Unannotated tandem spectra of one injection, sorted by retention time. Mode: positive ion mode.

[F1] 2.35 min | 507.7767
Dominant (over 50%) at m/z 217.120 314.175.
Intermediate (15 to 50%) at m/z 70.068 101.069 110.072 138.063 199.113 207.121 208.117 213.124 218.125 226.117 249.105 266.122 282.150 328.170 345.167 363.179 448.270 473.221 474.211 475.224.

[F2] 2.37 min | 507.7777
Dominant (over 50%) at m/z 217.118 314.167 474.219.
Intermediate (15 to 50%) at m/z 166.069 181.100 218.122 235.117 237.119 246.121 263.138 266.126 277.150 302.148 318.155 328.152 328.691 345.178 346.157 363.180 408.223 473.229 475.220.

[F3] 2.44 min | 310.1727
Dominant (over 50%) at m/z 120.082 147.113 217.133 244.166.
Intermediate (15 to 50%) at m/z 70.067 84.081 104.054 130.089 218.133 226.157 227.141 245.163 300.170.
Minor (up to 15%) at m/z 85.064 86.099 101.112 106.055 129.104 158.102 181.099 209.128 246.174.

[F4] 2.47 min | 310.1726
Dominant (over 50%) at m/z 147.113 244.166.
Intermediate (15 to 50%) at m/z 70.067 84.081 104.054 120.085 209.129 217.133 226.153 300.166.
Minor (up to 15%) at m/z 121.092 129.102 130.087 148.117 152.070 158.089 181.131 185.110 201.103 227.143 228.100 245.163.

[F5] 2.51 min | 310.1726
Dominant (over 50%) at m/z 217.135 244.167.
Intermediate (15 to 50%) at m/z 70.065 84.082 104.054 120.083 130.086 147.111 226.157 245.156 300.175.
Minor (up to 15%) at m/z 98.061 121.088 129.101 135.087 183.077 199.132 209.124 218.136 227.136 228.140 263.140.

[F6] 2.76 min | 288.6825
Dominant (over 50%) at m/z 110.073.
Intermediate (15 to 50%) at m/z 178.137 223.153 224.163.
Minor (up to 15%) at m/z 70.068 83.062 95.055 116.073 131.077 139.069 149.113 153.030 179.137 191.133 202.103 211.048 234.003 246.119 251.155 252.156.

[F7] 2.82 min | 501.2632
Dominant (over 50%) at m/z 230.113.
Intermediate (15 to 50%) at m/z 155.078 183.144 184.072 213.088 229.102 231.123 233.133 252.133 301.192 337.227.
Minor (up to 15%) at m/z 70.071 127.088 136.071 156.089 214.094 217.135 257.096 261.129 290.149 329.191 408.197.

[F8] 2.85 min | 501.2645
Dominant (over 50%) at m/z 230.115.
Intermediate (15 to 50%) at m/z 70.066 136.076 155.082 183.151 204.141 213.088 231.116 233.128 245.126 252.136 261.126 337.228 365.222.
Minor (up to 15%) at m/z 127.085 185.082 217.137 218.137 240.175 269.162 301.192 408.194.

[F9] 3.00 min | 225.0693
Dominant (over 50%) at m/z 179.061.
Intermediate (15 to 50%) at m/z 180.062 207.053 225.069.
Minor (up to 15%) at m/z 125.040 128.044 152.054 153.042 154.073 163.110 170.061 171.052 172.062 178.059 181.069 182.213 197.070 208.056 209.053.

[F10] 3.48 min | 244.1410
Dominant (over 50%) at m/z 159.068.
Intermediate (15 to 50%) at m/z 158.057 160.077 172.081 176.069 212.107.
Minor (up to 15%) at m/z 103.040 116.056 130.072 133.084 146.059 162.054 170.061 173.084 174.058 175.065 177.090 183.068 185.088 190.121 197.087 200.073.

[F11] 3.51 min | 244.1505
Dominant (over 50%) at m/z 159.069 172.076.
Intermediate (15 to 50%) at m/z 130.067 158.062 162.054 175.060 184.073 185.083 186.078 188.078 195.110 199.101 212.105.
Minor (up to 15%) at m/z 120.087 156.089 169.082 176.079 190.050 196.081 198.095.

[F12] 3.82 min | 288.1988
Dominant (over 50%) at m/z 270.187.
Intermediate (15 to 50%) at m/z 159.069 160.075 172.075 184.075 198.088 271.188 286.175 288.195.
Minor (up to 15%) at m/z 117.061 145.055 147.058 158.056 175.061 186.060 188.070 199.112 200.109 212.105 240.117 268.179 272.191.

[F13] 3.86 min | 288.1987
Dominant (over 50%) at m/z 159.067 198.092 270.186 288.197.
Intermediate (15 to 50%) at m/z 160.071 172.079 175.063 176.070 184.075 226.123 240.131 271.192 286.182.
Minor (up to 15%) at m/z 155.071 162.049 183.067 185.077 192.077 200.094 212.103 225.147 268.183.

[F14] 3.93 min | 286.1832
Dominant (over 50%) at m/z 159.071 198.093 286.183.
Intermediate (15 to 50%) at m/z 146.060 158.059 160.076 172.074 175.057 184.075 185.085 185.899 186.056 187.057 188.075 199.098 227.093 240.152 245.141.
Minor (up to 15%) at m/z 130.064 147.073 212.103 242.146.

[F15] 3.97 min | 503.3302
Dominant (over 50%) at m/z 244.171 260.163.
Intermediate (15 to 50%) at m/z 245.176.
Minor (up to 15%) at m/z 159.069 165.053 177.090 207.122 229.114 246.150 258.163 261.164 277.150 281.132 409.157.

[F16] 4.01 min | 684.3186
Dominant (over 50%) at m/z 409.158.
Intermediate (15 to 50%) at m/z 410.162.
Minor (up to 15%) at m/z 110.099 147.042 172.004 260.174 270.185 407.082 409.704 411.186 425.702 426.123 465.066 590.653.

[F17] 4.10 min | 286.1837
Dominant (over 50%) at m/z 159.069 286.181.
Intermediate (15 to 50%) at m/z 172.074 175.066 184.074 186.064 198.090 199.091.
Minor (up to 15%) at m/z 116.049 156.081 158.057 162.054 173.095 174.059 176.069 183.066 185.084 188.069 200.070 212.104 240.137 284.204.

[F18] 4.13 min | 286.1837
Dominant (over 50%) at m/z 159.067 286.182.
Intermediate (15 to 50%) at m/z 158.059 162.055 172.076 175.064 184.076 198.091 199.095.
Minor (up to 15%) at m/z 130.065 145.049 160.076 170.061 176.069 180.079 183.070 185.080 188.072 202.085 212.106 213.118 240.132.

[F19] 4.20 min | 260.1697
Dominant (over 50%) at m/z 260.168.
Intermediate (15 to 50%) at m/z 175.065.
Minor (up to 15%) at m/z 130.067 133.054 146.062 147.070 148.071 158.060 159.068 162.056 172.079 174.057 176.070 186.063 188.072 189.078 200.106 202.088.

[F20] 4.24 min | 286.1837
Dominant (over 50%) at m/z 159.069 286.181.
Intermediate (15 to 50%) at m/z 162.056 172.076 175.062 184.077 185.082 198.091.
Minor (up to 15%) at m/z 130.065 158.060 160.076 163.058 174.057 176.068 183.067 186.077 188.069 199.096 202.086 212.107 226.125 268.170.

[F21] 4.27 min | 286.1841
Dominant (over 50%) at m/z 159.068 286.181.
Intermediate (15 to 50%) at m/z 162.054 172.077 175.063 183.067 184.075 198.091.
Minor (up to 15%) at m/z 130.065 146.062 158.061 160.075 176.072 185.083 186.077 188.072 199.096 202.086 212.109 226.123 240.143 284.203.

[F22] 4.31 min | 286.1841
Dominant (over 50%) at m/z 159.068 286.181.
Intermediate (15 to 50%) at m/z 158.060 162.055 172.074 175.062 183.068 184.077 186.064 198.092.
Minor (up to 15%) at m/z 146.060 160.074 174.056 176.073 185.082 188.071 196.078 199.094 202.086 212.107 226.126 240.140.

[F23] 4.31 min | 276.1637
Dominant (over 50%) at m/z 159.068 175.063 274.181.
Intermediate (15 to 50%) at m/z 147.067 172.079 188.072 276.165.
Minor (up to 15%) at m/z 103.053 146.062 158.059 160.075 162.053 173.084 176.062 178.047 186.094 189.079 200.082 202.085 203.098 258.143 273.205.

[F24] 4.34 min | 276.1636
Dominant (over 50%) at m/z 274.183.
Intermediate (15 to 50%) at m/z 159.068 175.063 188.068.
Minor (up to 15%) at m/z 146.061 147.067 158.061 160.072 162.057 172.076 173.082 174.061 176.062 186.092 187.091 189.076 200.105 202.087 214.128 273.077 273.203 276.164.

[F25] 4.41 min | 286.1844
Dominant (over 50%) at m/z 159.068 184.076 286.182.
Intermediate (15 to 50%) at m/z 158.060 162.056 172.076 175.063 183.068 186.086 188.070 198.092.
Minor (up to 15%) at m/z 146.060 156.084 160.074 173.078 174.056 176.070 185.083 199.096 212.106 240.140 284.198.

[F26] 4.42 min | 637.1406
Dominant (over 50%) at m/z 260.166.
Intermediate (15 to 50%) at m/z 261.165 276.932 294.943 308.031 333.993 536.091 537.084.
Minor (up to 15%) at m/z 188.052 265.018 288.230 289.022 307.014 314.278 331.206 350.093 366.330 403.101 431.124 508.065 534.106 535.081.

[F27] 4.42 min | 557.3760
Dominant (over 50%) at m/z 270.186 272.200 286.180.
Intermediate (15 to 50%) at m/z 287.186 288.204.
Minor (up to 15%) at m/z 152.928 156.081 160.080 166.120 172.070 185.083 199.020 234.286 245.135 271.191 273.207 274.187 284.208 289.197 371.152 442.259 454.066.

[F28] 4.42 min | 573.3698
Dominant (over 50%) at m/z 286.180 288.195.
Intermediate (15 to 50%) at m/z 287.185.
Minor (up to 15%) at m/z 83.085 159.070 172.079 173.067 183.785 185.075 188.035 226.122 239.150 270.184 271.176 273.111 289.192 296.195 300.183 314.199 436.208 484.032 499.709.

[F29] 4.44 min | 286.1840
Dominant (over 50%) at m/z 159.068 286.181.
Intermediate (15 to 50%) at m/z 162.054 172.076 175.062 184.076 186.083 198.091.
Minor (up to 15%) at m/z 146.060 158.060 160.073 173.082 174.054 176.071 183.068 185.082 188.072 199.093 212.106 226.124 240.139 284.200.

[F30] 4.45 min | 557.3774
Dominant (over 50%) at m/z 270.186 272.202 286.180.
Intermediate (15 to 50%) at m/z 271.189 288.199.
Minor (up to 15%) at m/z 132.064 158.054 158.110 160.072 162.062 167.074 174.058 185.101 198.099 244.164 259.055 263.154 269.175 273.211 287.190 290.199 300.202.

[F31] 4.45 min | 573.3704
Dominant (over 50%) at m/z 286.180 288.197.
Minor (up to 15%) at m/z 132.049 160.070 174.066 191.053 198.113 202.089 225.138 228.103 269.185 272.200 273.195 276.153 284.205 285.909 287.187 289.192 298.219 299.208 316.236 409.151.

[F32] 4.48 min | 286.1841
Dominant (over 50%) at m/z 159.069 184.077 198.092 286.182.
Intermediate (15 to 50%) at m/z 158.060 162.055 172.077 175.063 183.068 185.083.
Minor (up to 15%) at m/z 146.060 160.075 173.080 174.056 176.069 186.080 188.072 199.098 202.086 212.107 226.123 240.139.

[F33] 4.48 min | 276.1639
Dominant (over 50%) at m/z 274.182.
Intermediate (15 to 50%) at m/z 175.062 188.072 273.205.
Minor (up to 15%) at m/z 131.069 133.062 146.060 147.067 154.057 159.070 160.070 161.077 162.054 172.080 173.079 174.080 176.066 186.063 189.077 202.087 223.143 258.153.

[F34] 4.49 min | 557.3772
Dominant (over 50%) at m/z 270.186 272.202 286.182 288.194.
Intermediate (15 to 50%) at m/z 271.191.
Minor (up to 15%) at m/z 159.062 169.862 173.082 198.086 201.112 202.071 211.131 219.172 244.124 266.213 273.202 282.149 284.191 287.182 288.068 289.197 298.217.

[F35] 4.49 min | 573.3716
Dominant (over 50%) at m/z 286.181 288.198.
Intermediate (15 to 50%) at m/z 287.186.
Minor (up to 15%) at m/z 111.077 175.060 185.080 186.064 187.066 241.126 270.180 272.196 284.200 289.202 290.221 298.228 300.202 358.202 388.983 394.674 453.890 489.179 529.493.

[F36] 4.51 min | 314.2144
Dominant (over 50%) at m/z 314.212.
Intermediate (15 to 50%) at m/z 159.069 176.074 184.075 188.069.
Minor (up to 15%) at m/z 89.039 160.072 162.054 172.072 173.079 174.055 175.056 185.080 187.092 198.091 199.092 200.101 201.076 212.105 216.099 297.201 312.188.

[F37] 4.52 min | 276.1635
Dominant (over 50%) at m/z 175.063 274.185.
Intermediate (15 to 50%) at m/z 159.068 273.202.
Minor (up to 15%) at m/z 145.047 146.064 147.069 160.075 161.074 162.076 171.060 172.077 173.078 174.071 176.064 177.051 188.069 189.077 190.086 203.093 204.060 231.126.

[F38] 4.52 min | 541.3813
Dominant (over 50%) at m/z 270.185 272.201.
Intermediate (15 to 50%) at m/z 271.190.
Minor (up to 15%) at m/z 69.967 159.065 160.072 172.071 173.075 174.066 185.086 198.077 255.029 273.204 284.214 288.209 338.057 369.007 395.484 420.170 424.467 433.922 522.374.

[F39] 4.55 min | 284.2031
Dominant (over 50%) at m/z 159.068 184.075 198.091.
Intermediate (15 to 50%) at m/z 158.059 162.056 172.076 175.062 183.067 185.084 186.059 188.071 212.107 240.139 284.201.
Minor (up to 15%) at m/z 146.059 156.080 160.075 174.056 176.069 199.098 226.120 268.170.

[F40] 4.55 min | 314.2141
Dominant (over 50%) at m/z 172.079 314.213.
Intermediate (15 to 50%) at m/z 146.062 159.070 160.076 175.062 184.075 198.094 296.201.
Minor (up to 15%) at m/z 110.072 117.061 138.026 161.057 162.057 176.070 185.080 196.073 199.060 200.099 204.151 216.111 226.086.

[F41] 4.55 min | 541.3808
Dominant (over 50%) at m/z 270.186 272.202.
Intermediate (15 to 50%) at m/z 271.189.
Minor (up to 15%) at m/z 133.113 161.065 173.079 185.086 273.204 284.208.

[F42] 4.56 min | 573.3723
Dominant (over 50%) at m/z 286.178 288.194.
Minor (up to 15%) at m/z 160.128 186.091 198.096 198.984 227.122 270.191 272.201 273.206 277.022 284.201 287.186 289.194 298.213 299.224 300.214 313.104 314.199 361.139 392.044 405.215.

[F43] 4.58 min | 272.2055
Dominant (over 50%) at m/z 272.204.
Intermediate (15 to 50%) at m/z 159.070 172.077 184.077 270.187.
Minor (up to 15%) at m/z 130.066 145.054 146.061 158.061 160.073 168.083 173.082 185.083 186.089 187.094 198.092 199.098.

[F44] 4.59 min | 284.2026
Dominant (over 50%) at m/z 159.068 175.063 184.074 186.059 198.091.
Intermediate (15 to 50%) at m/z 146.061 158.061 160.074 162.053 172.074 174.060 185.081 188.073 212.108 226.121 240.137 284.200.
Minor (up to 15%) at m/z 170.094 176.070 183.067 200.073 202.084.

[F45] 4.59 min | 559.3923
Dominant (over 50%) at m/z 270.185 272.202 288.195.
Intermediate (15 to 50%) at m/z 271.188 273.207 286.180 289.198.
Minor (up to 15%) at m/z 159.070 172.083 185.075 240.137 263.144 274.199 275.159 287.186 288.109 288.783 289.010 290.198 300.224 359.156 374.093.

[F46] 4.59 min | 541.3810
Dominant (over 50%) at m/z 270.186 272.201.
Intermediate (15 to 50%) at m/z 271.190 273.207.
Minor (up to 15%) at m/z 159.066 185.084 186.087 213.044 274.208 276.164 288.194 290.095 329.869 383.147 385.184 438.208 439.369.

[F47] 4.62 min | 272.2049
Dominant (over 50%) at m/z 272.203.
Intermediate (15 to 50%) at m/z 159.069.
Minor (up to 15%) at m/z 130.069 145.053 158.057 160.073 168.080 172.076 173.082 175.062 184.076 185.082 186.085 198.091 200.102 270.185.

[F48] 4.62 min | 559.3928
Dominant (over 50%) at m/z 272.200 288.196.
Intermediate (15 to 50%) at m/z 270.186 273.201 289.205.
Minor (up to 15%) at m/z 159.057 162.062 203.103 217.119 224.096 256.170 270.851 271.198 274.182 286.173 290.221 291.192 298.217 342.113 350.845 393.168 510.136.

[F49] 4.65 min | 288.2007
Dominant (over 50%) at m/z 288.199.
Intermediate (15 to 50%) at m/z 159.069.
Minor (up to 15%) at m/z 130.066 144.046 146.061 147.069 158.061 160.071 162.056 172.076 173.081 175.063 176.069 184.078 186.089 187.094 188.070 189.075 200.103 214.123 270.186 286.182.

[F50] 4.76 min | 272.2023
Dominant (over 50%) at m/z 272.201.
Intermediate (15 to 50%) at m/z 159.069 172.076 184.075 185.082 270.185.
Minor (up to 15%) at m/z 145.070 146.062 147.065 158.062 160.067 170.095 173.085 174.086 175.066 176.073 186.058 188.066 199.101 200.100 215.133 261.203.

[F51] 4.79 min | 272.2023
Dominant (over 50%) at m/z 159.069 270.186 272.200.
Intermediate (15 to 50%) at m/z 172.074 184.075 185.083.
Minor (up to 15%) at m/z 144.089 147.066 156.073 160.069 163.070 168.076 169.082 173.067 174.083 175.063 183.094 186.074 198.093 200.101 202.082 212.119.

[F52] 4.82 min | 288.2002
Dominant (over 50%) at m/z 288.198.
Intermediate (15 to 50%) at m/z 175.064.
Minor (up to 15%) at m/z 146.060 147.069 159.068 160.075 162.055 172.076 174.056 176.068 186.056 187.060 188.071 189.077 200.082 201.079 202.086 286.184.

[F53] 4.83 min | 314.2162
Dominant (over 50%) at m/z 314.213.
Intermediate (15 to 50%) at m/z 159.068 172.076 184.076.
Minor (up to 15%) at m/z 146.061 158.059 160.075 162.054 163.060 173.078 174.057 175.064 176.070 185.082 186.091 188.071 198.092 199.096 202.087 212.108 216.102 296.199.

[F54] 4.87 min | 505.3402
Dominant (over 50%) at m/z 153.128 171.138.
Intermediate (15 to 50%) at m/z 135.119.
Minor (up to 15%) at m/z 81.070 85.031 97.067 111.077 111.124 113.093 154.135 172.142 186.108 189.155 202.107 236.173 270.159 308.161 433.196 434.200 459.256.

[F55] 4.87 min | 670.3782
Dominant (over 50%) at m/z 315.105 381.260.
Intermediate (15 to 50%) at m/z 171.139 211.129 221.044 333.111 503.249 527.320.
Minor (up to 15%) at m/z 153.129 169.043 200.110 245.040 245.121 246.110 287.108 294.946 299.121 317.132 338.690 357.189 367.087 537.237.

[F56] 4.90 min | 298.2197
Dominant (over 50%) at m/z 298.217.
Intermediate (15 to 50%) at m/z 159.069 172.076 184.076.
Minor (up to 15%) at m/z 146.055 158.062 160.077 162.062 168.080 173.080 174.053 175.068 183.069 185.084 186.089 196.081 198.091 210.094 211.101 212.104 224.110 296.200.

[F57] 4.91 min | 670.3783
Dominant (over 50%) at m/z 315.110 381.259 503.249.
Intermediate (15 to 50%) at m/z 153.129 171.060 171.144 203.024 211.129 357.182 485.239 527.317 566.128.
Minor (up to 15%) at m/z 85.029 124.997 201.076 245.051 286.192 290.279 358.214 363.250 393.181 519.276.

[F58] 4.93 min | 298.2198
Dominant (over 50%) at m/z 298.217.
Intermediate (15 to 50%) at m/z 159.070 172.077.
Minor (up to 15%) at m/z 146.058 160.073 162.049 168.085 173.084 174.053 183.070 184.077 185.082 186.088 187.092 188.066 196.073 198.091 200.113 211.100 256.170 268.256 296.200.

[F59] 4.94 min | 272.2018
Dominant (over 50%) at m/z 272.202.
Intermediate (15 to 50%) at m/z 159.066 172.078 175.062 184.076.
Minor (up to 15%) at m/z 146.060 147.066 160.069 168.077 173.072 174.049 181.958 185.085 186.086 187.080 188.074 199.110 205.081 270.187.

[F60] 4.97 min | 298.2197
Dominant (over 50%) at m/z 298.217.
Intermediate (15 to 50%) at m/z 159.068 184.077.
Minor (up to 15%) at m/z 158.056 160.073 168.081 172.076 173.078 174.082 183.068 185.082 186.019 186.088 198.090 199.088 210.090 211.098 214.091 224.109 228.141 242.156 296.203.

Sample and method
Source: Pseudomonas aeruginosa
Instrument: microTOF LC
Extract: ethyl acetate/methanol
Genotype: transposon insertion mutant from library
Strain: PA14
Title: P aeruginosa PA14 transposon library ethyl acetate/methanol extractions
